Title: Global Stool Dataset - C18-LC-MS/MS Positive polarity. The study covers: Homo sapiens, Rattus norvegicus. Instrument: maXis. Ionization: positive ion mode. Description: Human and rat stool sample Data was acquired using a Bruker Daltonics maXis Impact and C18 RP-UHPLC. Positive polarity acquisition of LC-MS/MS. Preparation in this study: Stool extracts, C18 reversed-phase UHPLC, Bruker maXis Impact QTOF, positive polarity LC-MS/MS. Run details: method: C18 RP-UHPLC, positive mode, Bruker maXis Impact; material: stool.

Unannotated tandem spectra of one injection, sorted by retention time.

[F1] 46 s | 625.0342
Product m/z | Abundance
:--- | :---
289.944 | 2
331.954 | 3
393.968 | 6
413.976 | 3
415.971 | 2
455.986 | 3
475.992 | 4
477.988 | 8
540.005 | 16
541.007 | 5
558.014 | 5
622.028 | 100
623.030 | 36

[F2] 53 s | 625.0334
Product m/z | Abundance
:--- | :---
351.960 | 2
393.970 | 5
413.976 | 3
415.971 | 2
455.987 | 3
475.992 | 4
477.987 | 6
540.004 | 16
541.007 | 4
558.015 | 6
622.028 | 100
623.030 | 42

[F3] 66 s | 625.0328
Product m/z | Abundance
:--- | :---
331.954 | 3
393.968 | 5
413.975 | 2
415.971 | 3
455.986 | 3
475.993 | 4
477.989 | 7
540.006 | 15
541.008 | 4
558.015 | 4
622.029 | 100
623.030 | 32

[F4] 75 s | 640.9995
Product m/z | Abundance
:--- | :---
103.992 | 20
280.834 | 24
307.988 | 19
319.976 | 17
331.222 | 19
393.338 | 18
439.979 | 18
442.805 | 20
455.988 | 17
491.928 | 19
519.008 | 17
537.995 | 17
566.094 | 19
582.019 | 26
602.023 | 100
603.020 | 27
619.125 | 16
619.963 | 31

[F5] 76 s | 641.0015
Product m/z | Abundance
:--- | :---
172.104 | 18
243.137 | 17
248.045 | 22
276.986 | 19
310.940 | 17
319.006 | 22
351.970 | 19
358.027 | 19
393.965 | 20
394.982 | 19
435.975 | 19
455.975 | 21
475.943 | 22
478.053 | 19
551.044 | 17
602.021 | 100
603.029 | 32
604.006 | 18

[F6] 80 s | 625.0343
Product m/z | Abundance
:--- | :---
331.953 | 2
393.971 | 4
413.977 | 3
415.971 | 3
455.986 | 4
475.994 | 4
477.989 | 6
540.005 | 16
541.008 | 4
558.015 | 5
622.029 | 100
623.032 | 31

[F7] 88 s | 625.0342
Product m/z | Abundance
:--- | :---
331.951 | 4
393.970 | 5
413.977 | 3
415.972 | 2
455.987 | 5
475.992 | 4
477.987 | 7
540.004 | 15
541.007 | 4
558.014 | 5
622.028 | 100
623.031 | 33

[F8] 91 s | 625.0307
Product m/z | Abundance
:--- | :---
289.945 | 2
331.953 | 3
351.957 | 2
393.970 | 4
413.976 | 3
415.971 | 3
455.987 | 3
475.992 | 3
477.988 | 5
540.005 | 16
541.007 | 4
558.015 | 6
622.029 | 100
623.031 | 31

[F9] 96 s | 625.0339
Product m/z | Abundance
:--- | :---
331.953 | 4
393.970 | 4
413.976 | 3
415.971 | 3
455.986 | 4
475.992 | 5
477.989 | 7
540.004 | 15
541.008 | 4
558.015 | 5
622.029 | 100
623.031 | 37

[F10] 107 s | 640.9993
Product m/z | Abundance
:--- | :---
131.962 | 18
191.968 | 18
204.987 | 22
290.004 | 16
292.923 | 18
314.956 | 17
392.007 | 17
453.834 | 17
455.987 | 17
456.549 | 18
457.012 | 17
539.999 | 16
550.773 | 18
582.025 | 21
601.864 | 20
602.022 | 100
603.035 | 25
622.036 | 33

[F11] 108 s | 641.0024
Product m/z | Abundance
:--- | :---
269.024 | 14
282.891 | 12
294.016 | 16
334.923 | 12
381.074 | 11
415.328 | 16
427.864 | 13
456.001 | 14
457.373 | 12
496.831 | 12
521.317 | 12
541.750 | 13
563.002 | 15
582.011 | 19
583.064 | 11
602.020 | 100
622.022 | 17
637.984 | 16

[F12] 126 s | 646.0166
Product m/z | Abundance
:--- | :---
258.012 | 9
367.082 | 10
406.975 | 9
423.772 | 8
434.134 | 9
464.510 | 11
467.076 | 12
467.158 | 9
474.790 | 9
495.839 | 10
512.439 | 10
517.913 | 9
556.729 | 9
585.876 | 9
589.949 | 8
602.032 | 10
622.032 | 9
644.008 | 100

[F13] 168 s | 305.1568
Product m/z | Abundance
:--- | :---
74.932 | 14
100.997 | 13
112.030 | 10
112.988 | 9
137.011 | 10
140.088 | 11
156.009 | 15
158.921 | 9
180.925 | 11
194.122 | 10
202.915 | 10
203.978 | 11
225.881 | 13
230.077 | 12
258.054 | 13
263.906 | 13
264.924 | 14
305.156 | 100

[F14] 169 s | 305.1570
Product m/z | Abundance
:--- | :---
58.998 | 9
86.096 | 10
112.992 | 11
127.086 | 11
139.022 | 11
151.068 | 10
157.985 | 9
170.948 | 9
175.119 | 10
186.954 | 11
188.986 | 9
204.046 | 10
216.877 | 12
221.173 | 14
270.114 | 9
285.172 | 10
303.112 | 12
305.156 | 100

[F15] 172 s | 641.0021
Product m/z | Abundance
:--- | :---
168.002 | 11
245.094 | 11
261.052 | 11
346.993 | 11
365.906 | 12
393.966 | 11
406.999 | 12
435.402 | 11
476.720 | 10
541.014 | 12
562.952 | 16
563.089 | 12
582.011 | 19
602.022 | 100
603.024 | 22
619.964 | 11
624.067 | 15
641.007 | 30

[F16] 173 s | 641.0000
Product m/z | Abundance
:--- | :---
86.043 | 8
235.053 | 8
323.964 | 9
415.052 | 12
421.218 | 9
455.973 | 12
485.428 | 8
489.224 | 9
491.210 | 9
498.485 | 8
518.002 | 12
521.986 | 10
532.740 | 9
539.923 | 9
540.009 | 10
602.025 | 100
603.028 | 12
606.070 | 9

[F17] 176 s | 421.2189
Product m/z | Abundance
:--- | :---
87.045 | 14
157.129 | 10
159.044 | 11
166.024 | 10
166.093 | 9
186.077 | 9
201.005 | 10
222.947 | 9
267.948 | 9
268.170 | 9
287.025 | 10
357.207 | 16
359.266 | 10
379.922 | 10
395.961 | 10
403.209 | 23
404.210 | 13
421.219 | 100

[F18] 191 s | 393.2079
Product m/z | Abundance
:--- | :---
84.081 | 9
87.040 | 9
91.064 | 9
100.971 | 12
165.098 | 10
165.998 | 9
173.101 | 12
185.134 | 9
204.090 | 9
216.089 | 20
252.075 | 10
268.084 | 10
276.996 | 9
292.947 | 10
300.113 | 18
311.163 | 9
318.204 | 10
393.208 | 100

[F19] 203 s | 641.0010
Product m/z | Abundance
:--- | :---
164.965 | 13
172.096 | 17
298.993 | 13
352.026 | 12
401.128 | 14
455.978 | 23
484.789 | 13
491.320 | 13
508.580 | 13
518.008 | 24
520.010 | 15
559.312 | 12
563.004 | 12
582.002 | 17
602.022 | 100
603.022 | 21
622.031 | 26
641.004 | 17

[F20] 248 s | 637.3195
Product m/z | Abundance
:--- | :---
151.098 | 13
221.998 | 12
268.116 | 17
300.948 | 13
343.165 | 65
344.172 | 100
346.166 | 13
350.234 | 13
389.233 | 23
403.166 | 13
468.251 | 17
469.257 | 25
485.726 | 13
556.002 | 15
602.021 | 51
603.033 | 13
622.028 | 20
637.319 | 80

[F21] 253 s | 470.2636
Product m/z | Abundance
:--- | :---
108.089 | 6
119.000 | 6
134.099 | 7
159.079 | 7
166.086 | 19
194.084 | 8
254.096 | 7
272.142 | 6
274.079 | 6
285.164 | 8
313.195 | 7
319.724 | 6
343.171 | 5
344.174 | 13
345.180 | 100
346.182 | 16
347.187 | 6
470.262 | 53

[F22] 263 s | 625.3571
Product m/z | Abundance
:--- | :---
289.945 | 3
331.953 | 3
351.962 | 2
393.969 | 4
413.975 | 3
415.973 | 3
455.987 | 4
468.249 | 3
475.992 | 3
477.989 | 6
478.986 | 2
540.005 | 14
541.007 | 3
558.015 | 6
559.017 | 2
593.332 | 2
622.028 | 100
623.031 | 36

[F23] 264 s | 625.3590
Product m/z | Abundance
:--- | :---
287.947 | 2
331.952 | 3
351.960 | 4
353.956 | 2
393.968 | 6
413.975 | 4
415.970 | 2
455.983 | 3
468.248 | 2
475.993 | 3
477.987 | 7
540.005 | 18
541.009 | 5
558.016 | 7
622.028 | 100
623.030 | 40

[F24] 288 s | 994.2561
Product m/z | Abundance
:--- | :---
101.954 | 8
255.207 | 6
373.234 | 100
374.240 | 21
443.203 | 6
459.975 | 6
491.748 | 7
551.138 | 7
583.924 | 7
597.215 | 7
613.533 | 7
644.008 | 42
645.013 | 7
646.020 | 8
657.196 | 7
746.382 | 8
829.099 | 6
881.003 | 6

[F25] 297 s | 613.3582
Product m/z | Abundance
:--- | :---
117.071 | 11
120.085 | 11
180.102 | 100
181.107 | 28
292.164 | 10
305.179 | 14
317.119 | 9
321.051 | 11
324.688 | 10
355.061 | 9
379.287 | 10
462.438 | 10
519.153 | 9
519.208 | 10
521.185 | 11
571.504 | 10
575.222 | 11
579.014 | 10

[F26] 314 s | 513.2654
Product m/z | Abundance
:--- | :---
118.069 | 13
158.000 | 14
201.166 | 13
219.075 | 14
229.035 | 14
237.029 | 13
249.186 | 14
261.988 | 13
296.075 | 14
368.165 | 13
383.193 | 13
441.224 | 27
444.765 | 15
447.240 | 17
447.718 | 14
465.248 | 28
474.756 | 14
513.263 | 100

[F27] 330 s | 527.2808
Product m/z | Abundance
:--- | :---
94.077 | 9
121.069 | 11
129.061 | 10
177.130 | 9
257.225 | 10
292.209 | 9
325.112 | 10
409.174 | 9
411.200 | 17
413.243 | 12
431.241 | 14
437.076 | 10
447.214 | 9
449.256 | 9
455.227 | 12
461.221 | 9
467.270 | 27
527.281 | 100

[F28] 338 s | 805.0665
Product m/z | Abundance
:--- | :---
135.116 | 4
257.226 | 4
275.199 | 5
339.272 | 4
357.278 | 61
358.280 | 20
411.249 | 3
413.264 | 87
414.268 | 24
415.281 | 100
416.283 | 15
431.243 | 13
433.280 | 6
449.257 | 31
450.260 | 8
465.259 | 4
770.511 | 3
787.507 | 4

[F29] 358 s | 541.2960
Product m/z | Abundance
:--- | :---
131.957 | 7
142.943 | 7
152.076 | 10
207.113 | 9
232.139 | 7
240.917 | 8
249.057 | 7
277.970 | 7
292.902 | 7
305.050 | 7
328.911 | 10
392.874 | 7
443.052 | 7
445.936 | 7
451.491 | 7
458.211 | 7
498.494 | 7
541.297 | 100

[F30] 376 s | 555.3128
Product m/z | Abundance
:--- | :---
136.932 | 1
215.179 | 2
243.138 | 1
320.004 | 2
323.182 | 4
357.275 | 2
363.317 | 1
397.260 | 2
415.279 | 3
439.268 | 2
451.056 | 2
467.267 | 1
469.241 | 3
473.094 | 2
477.172 | 1
511.186 | 2
518.234 | 2
555.312 | 100
